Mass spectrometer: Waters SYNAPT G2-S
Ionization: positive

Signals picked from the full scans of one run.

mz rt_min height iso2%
311.2040 18.34 9.3e2 -
430.3937 18.34 8.4e2 -
369.4270 18.34 6.6e2 -
306.2995 18.34 5.5e2 -
220.1693 18.34 5.5e2 -
355.2149 18.34 5.1e2 -
551.3273 18.34 4.8e2 -
788.5946 18.34 4.8e2 -
601.5155 18.34 4.6e2 -
760.5834 18.34 4.3e2 -
401.2661 18.34 4.3e2 -
218.1074 18.34 4.2e2 -
787.6236 18.34 3.8e2 -
309.2171 18.40 1.3e3 -
227.1835 18.40 1.2e3 -
520.3313 18.40 9.5e2 -
380.2948 18.40 7.6e2 -
701.4157 18.40 7.6e2 -
753.2310 18.40 7.0e2 -
814.6339 18.40 5.2e2 -
388.2540 18.40 5.1e2 -
526.4307 18.40 5.0e2 -
311.2686 18.40 4.9e2 -
740.4608 18.40 4.6e2 -
151.0970 18.40 4.4e2 -
465.3454 18.40 4.0e2 -
416.0369 18.48 1.1e3 -
124.0874 18.48 1.0e3 -
607.3917 18.48 8.9e2 -
270.3156 18.48 6.2e2 -
284.2947 18.48 6.2e2 -
665.4646 18.48 6.1e2 -
535.4695 18.48 5.3e2 -
370.3867 18.48 4.9e2 -
746.5653 18.48 4.9e2 -
477.3049 18.48 4.5e2 -
728.5858 18.48 4.2e2 -
209.0126 18.48 3.4e2 -
614.1867 18.54 1.2e3 -
374.3400 18.54 7.2e2 -
